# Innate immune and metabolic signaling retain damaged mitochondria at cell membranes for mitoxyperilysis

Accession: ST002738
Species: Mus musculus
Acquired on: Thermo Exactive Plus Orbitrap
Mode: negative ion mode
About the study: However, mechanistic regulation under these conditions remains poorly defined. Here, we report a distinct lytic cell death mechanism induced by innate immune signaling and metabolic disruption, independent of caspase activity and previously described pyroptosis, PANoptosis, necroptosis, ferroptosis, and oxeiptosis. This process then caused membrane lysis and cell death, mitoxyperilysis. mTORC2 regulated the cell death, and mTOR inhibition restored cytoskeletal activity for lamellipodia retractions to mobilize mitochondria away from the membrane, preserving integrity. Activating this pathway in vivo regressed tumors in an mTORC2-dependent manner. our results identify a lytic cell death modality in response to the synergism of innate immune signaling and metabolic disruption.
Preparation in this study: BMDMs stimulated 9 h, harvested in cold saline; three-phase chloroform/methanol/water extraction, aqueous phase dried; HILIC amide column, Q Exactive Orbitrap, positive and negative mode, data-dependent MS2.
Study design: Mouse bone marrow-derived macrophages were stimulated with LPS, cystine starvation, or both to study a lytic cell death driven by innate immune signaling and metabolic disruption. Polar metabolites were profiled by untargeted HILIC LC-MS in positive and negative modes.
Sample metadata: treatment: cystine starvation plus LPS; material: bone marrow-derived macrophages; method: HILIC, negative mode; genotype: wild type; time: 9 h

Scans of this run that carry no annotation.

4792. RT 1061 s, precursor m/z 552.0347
59.0133[2935], 60.0166[445], 141.0170[10000], 142.0203[3901]

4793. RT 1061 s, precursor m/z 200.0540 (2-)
72.0087[327], 74.0244[3406], 118.0510[10000]

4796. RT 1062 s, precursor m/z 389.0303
59.0133[8828], 60.0166[815], 61.0175[1945], 141.0170[10000],
142.0203[2133], 143.0211[5464]

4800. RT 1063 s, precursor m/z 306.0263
59.0133[10000], 60.0166[3279], 141.0170[4070], 142.0203[3992],
143.0462[338]

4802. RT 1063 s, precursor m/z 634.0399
59.0133[2361], 60.0166[324], 141.0170[10000], 142.0203[3281],
223.0200[315]

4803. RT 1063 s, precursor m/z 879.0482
141.0170[10000], 223.0200[1198], 305.0230[377]

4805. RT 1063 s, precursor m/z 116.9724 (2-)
58.0367[206], 59.0133[10000], 73.0291[1512], 74.3998[230],
85.6333[217], 91.6309[427], 91.6340[1602], 93.4514[207],
108.0065[210], 116.9725[1344]

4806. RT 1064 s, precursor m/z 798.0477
59.0132[1371], 141.0170[10000], 142.0203[2510], 223.0200[764],
224.0234[318]

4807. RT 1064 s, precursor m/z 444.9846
59.0133[641], 116.9725[10000], 141.0170[1284]

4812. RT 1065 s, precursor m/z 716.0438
59.0132[1635], 60.0166[205], 141.0170[10000], 142.0202[2803],
223.0200[495], 224.0233[258]

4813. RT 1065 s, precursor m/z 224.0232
59.0133[10000], 60.0166[4719], 141.0170[1161], 142.0203[2316]

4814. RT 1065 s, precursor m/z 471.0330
59.0133[5591], 60.0166[515], 61.0175[839], 141.0170[10000],
142.0203[2014], 143.0211[4021]

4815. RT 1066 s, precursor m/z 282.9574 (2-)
59.0133[3987], 78.9587[10000], 118.9695[715], 141.0170[326],
200.9548[7246]

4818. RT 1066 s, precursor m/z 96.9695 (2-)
78.9587[10000], 96.9696[2128]

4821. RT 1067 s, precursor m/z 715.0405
59.0132[1477], 141.0170[10000], 223.0201[598]

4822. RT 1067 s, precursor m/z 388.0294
59.0133[8203], 60.0166[2046], 141.0170[10000], 142.0203[6709]

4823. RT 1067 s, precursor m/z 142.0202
59.0133[10000], 60.0167[9702]

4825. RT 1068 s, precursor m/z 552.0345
59.0133[2773], 60.0166[446], 141.0170[10000], 142.0203[3748]

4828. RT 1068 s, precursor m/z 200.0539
72.0087[346], 74.0244[3374], 118.0510[10000]

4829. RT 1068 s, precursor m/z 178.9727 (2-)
78.9587[2118], 96.9696[10000]

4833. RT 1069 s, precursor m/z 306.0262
59.0133[10000], 60.0166[3289], 128.0354[303], 141.0170[4048],
142.0203[3828], 143.0463[444]

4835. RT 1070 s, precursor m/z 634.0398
59.0132[2288], 60.0166[285], 141.0170[10000], 142.0203[3308],
223.0200[288]

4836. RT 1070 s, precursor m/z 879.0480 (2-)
141.0170[10000], 223.0201[2590], 305.0232[1702], 386.9430[1012],
468.9460[796], 550.9485[248]

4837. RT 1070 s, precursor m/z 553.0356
59.0133[3088], 60.0166[285], 61.0175[410], 141.0170[10000],
142.0203[1918], 143.0211[3057]

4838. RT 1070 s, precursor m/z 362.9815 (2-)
59.0132[698], 116.9725[10000], 141.0170[827]

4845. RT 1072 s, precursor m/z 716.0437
59.0132[1678], 141.0170[10000], 142.0202[2764], 223.0200[535],
224.0233[275]

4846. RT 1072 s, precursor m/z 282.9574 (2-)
59.0133[3870], 78.9587[10000], 118.9695[564], 141.0170[348],
200.9547[7397]

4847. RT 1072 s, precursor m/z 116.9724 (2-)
59.0133[10000], 73.0291[1239], 91.6330[261], 99.9258[349],
116.9727[1135]

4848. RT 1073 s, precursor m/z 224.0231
59.0133[10000], 60.0166[4800], 141.0170[1199], 142.0203[2346]

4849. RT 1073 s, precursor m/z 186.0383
74.0244[1519], 104.0353[10000]

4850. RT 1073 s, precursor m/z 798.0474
59.0132[1466], 141.0170[10000], 142.0203[2505], 223.0200[742],
224.0235[307], 386.9429[281]

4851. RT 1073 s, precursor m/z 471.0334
59.0133[5620], 60.0166[492], 61.0175[960], 141.0170[10000],
142.0203[1973], 143.0211[3984]

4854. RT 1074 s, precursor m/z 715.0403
59.0132[1411], 141.0170[10000], 223.0200[577]

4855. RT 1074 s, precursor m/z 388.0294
59.0133[8032], 60.0166[2013], 141.0170[10000], 142.0203[6406]

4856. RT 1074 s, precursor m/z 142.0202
59.0133[10000], 60.0166[9858]

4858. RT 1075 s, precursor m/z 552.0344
59.0132[2664], 60.0166[452], 141.0170[10000], 142.0202[3853]

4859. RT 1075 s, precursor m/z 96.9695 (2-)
78.9587[10000], 96.9696[2228]

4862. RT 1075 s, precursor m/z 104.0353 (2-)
72.0087[676], 74.0244[10000], 104.0353[3267]

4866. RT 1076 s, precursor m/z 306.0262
59.0133[10000], 60.0166[3076], 141.0170[3948], 142.0203[3586],
143.0461[266]

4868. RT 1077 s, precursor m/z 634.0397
59.0132[2303], 60.0166[314], 141.0170[10000], 142.0203[3296],
223.0200[280]

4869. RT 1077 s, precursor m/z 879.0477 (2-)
141.0170[10000], 223.0200[1166], 305.0230[365], 386.9428[497]

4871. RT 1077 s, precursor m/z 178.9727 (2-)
78.9587[2241], 96.9696[10000]

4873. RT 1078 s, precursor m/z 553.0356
59.0132[2834], 60.0166[263], 61.0175[376], 141.0170[10000],
142.0203[1841], 143.0211[3118]

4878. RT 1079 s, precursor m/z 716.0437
59.0132[1676], 141.0170[10000], 142.0203[2839], 223.0200[496],
224.0234[278]

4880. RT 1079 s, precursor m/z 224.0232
59.0133[10000], 60.0166[5039], 141.0170[1163], 142.0203[2180]

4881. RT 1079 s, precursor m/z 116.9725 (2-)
59.0133[10000], 73.0291[1432], 99.9258[565], 116.9725[1040]

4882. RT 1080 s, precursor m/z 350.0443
59.0132[333], 74.0244[478], 104.0353[10000], 186.0385[850]

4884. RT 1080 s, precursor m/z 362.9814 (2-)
59.0133[681], 116.9725[10000], 141.0170[792]

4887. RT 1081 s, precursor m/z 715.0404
59.0132[1444], 141.0170[10000], 223.0200[579]

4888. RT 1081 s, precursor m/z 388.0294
59.0133[8135], 60.0166[2040], 141.0170[10000], 142.0203[6899]

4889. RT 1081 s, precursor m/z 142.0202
59.0133[9883], 60.0166[10000]

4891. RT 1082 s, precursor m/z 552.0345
59.0132[2861], 60.0166[470], 141.0170[10000], 142.0203[3855]

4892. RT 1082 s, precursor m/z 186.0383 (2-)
74.0244[1470], 104.0353[10000]

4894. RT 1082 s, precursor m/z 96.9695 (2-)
78.9587[10000], 96.9696[2240]

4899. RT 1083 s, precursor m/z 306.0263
59.0133[10000], 60.0166[3308], 141.0170[4321], 142.0203[3970],
143.0463[249]

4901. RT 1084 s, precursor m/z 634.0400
59.0132[2211], 60.0166[320], 141.0170[10000], 142.0203[3271],
223.0200[272]

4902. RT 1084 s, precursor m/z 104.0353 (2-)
72.0086[622], 74.0243[10000], 91.6329[206], 104.0353[3359]

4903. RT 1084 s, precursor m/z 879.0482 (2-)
141.0170[10000], 223.0200[1153], 305.0230[359], 386.9428[402]

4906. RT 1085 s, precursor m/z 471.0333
59.0133[5713], 60.0166[471], 61.0175[906], 141.0170[10000],
142.0203[2048], 143.0211[3889]

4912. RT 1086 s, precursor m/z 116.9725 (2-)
59.0133[10000], 73.0291[1686], 99.9257[629], 116.9725[1105]

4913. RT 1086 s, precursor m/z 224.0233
59.0133[10000], 60.0166[4980], 141.0170[1219], 142.0203[2234]

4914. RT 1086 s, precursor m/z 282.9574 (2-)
59.0133[4053], 78.9587[10000], 118.9695[830], 141.0170[278],
200.9547[7363]

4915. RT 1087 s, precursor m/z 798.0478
59.0132[1404], 141.0170[10000], 142.0203[2404], 223.0200[749],
224.0234[325]

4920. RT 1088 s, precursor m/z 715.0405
59.0132[1445], 141.0170[10000], 223.0200[577]

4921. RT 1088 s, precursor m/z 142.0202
59.0133[10000], 60.0166[9624]

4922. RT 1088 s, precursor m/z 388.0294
59.0133[8232], 60.0166[2002], 141.0170[10000], 142.0203[6851]

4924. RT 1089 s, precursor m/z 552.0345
59.0133[2793], 60.0166[473], 141.0170[10000], 142.0203[3977]

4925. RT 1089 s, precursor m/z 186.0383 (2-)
74.0244[1445], 104.0353[10000]

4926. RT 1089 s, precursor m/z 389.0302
59.0133[8853], 60.0166[917], 61.0175[1935], 141.0170[10000],
142.0203[2078], 143.0211[5610], 225.0494[233]

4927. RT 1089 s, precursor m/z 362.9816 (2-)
59.0133[732], 116.9725[10000], 141.0170[870]

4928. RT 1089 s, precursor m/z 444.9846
59.0133[651], 116.9725[10000], 141.0170[1213]

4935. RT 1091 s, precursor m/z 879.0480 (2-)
141.0170[10000], 223.0201[2671], 305.0233[1791], 386.9431[574],
468.9461[427]

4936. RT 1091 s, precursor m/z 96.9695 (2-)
78.9587[10000], 79.9571[378], 96.9694[2154]

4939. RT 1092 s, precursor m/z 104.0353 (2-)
72.0087[765], 74.0244[10000], 104.0353[3049]

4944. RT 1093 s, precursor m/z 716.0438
59.0132[1619], 141.0170[10000], 142.0203[2788], 223.0200[483],
224.0233[240]

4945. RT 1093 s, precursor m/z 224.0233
59.0133[10000], 60.0166[4795], 141.0170[1187], 142.0203[2300]

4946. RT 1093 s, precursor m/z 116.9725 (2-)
59.0133[10000], 73.0291[1091], 74.9615[258], 99.9258[210],
116.9726[1166]

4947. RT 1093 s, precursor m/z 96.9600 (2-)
78.9587[3679], 79.9571[337], 96.9601[10000]

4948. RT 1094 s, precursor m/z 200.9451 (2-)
59.0133[10000], 78.9587[960], 118.9421[2456], 118.9696[231],
200.9453[1002]

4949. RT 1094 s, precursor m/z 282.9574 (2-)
59.0133[8076], 78.9587[5674], 118.9421[1344], 118.9695[565],
141.0169[273], 200.9450[10000], 200.9544[4187]

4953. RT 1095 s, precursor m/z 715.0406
59.0132[1465], 141.0170[10000], 223.0200[587]

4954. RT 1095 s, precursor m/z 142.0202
59.0133[10000], 60.0166[9766]

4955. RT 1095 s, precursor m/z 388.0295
59.0133[8560], 60.0166[1814], 141.0170[10000], 142.0203[6484]

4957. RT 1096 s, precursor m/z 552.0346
59.0132[2771], 60.0166[426], 141.0170[10000], 142.0203[4070]

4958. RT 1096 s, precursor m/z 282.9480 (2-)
59.0133[7075], 78.9587[3047], 118.9420[1252], 118.9695[327],
200.9450[10000], 200.9544[2094]

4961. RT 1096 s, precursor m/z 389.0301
59.0133[9141], 60.0166[809], 61.0175[2002], 141.0170[10000],
142.0203[2125], 143.0211[5435]

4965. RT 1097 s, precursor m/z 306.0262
59.0133[10000], 60.0166[3125], 141.0170[3999], 142.0203[3884]

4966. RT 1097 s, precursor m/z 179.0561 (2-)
59.0133[1503], 71.0134[1653], 78.9587[1285], 85.0293[1908],
87.0086[9038], 96.9601[2568], 96.9696[5757], 99.0088[2272],
101.0244[1124], 117.0193[2167], 125.0244[1578], 141.0194[1150],
161.0456[8262], 179.0562[10000]

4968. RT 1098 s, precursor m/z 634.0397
59.0133[2399], 60.0166[339], 141.0170[10000], 142.0203[3345],
223.0200[336]

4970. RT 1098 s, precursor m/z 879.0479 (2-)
141.0170[10000], 223.0200[1146], 305.0231[345], 386.9428[341]

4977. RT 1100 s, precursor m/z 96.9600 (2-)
78.9587[1854], 79.9571[333], 96.9601[10000]
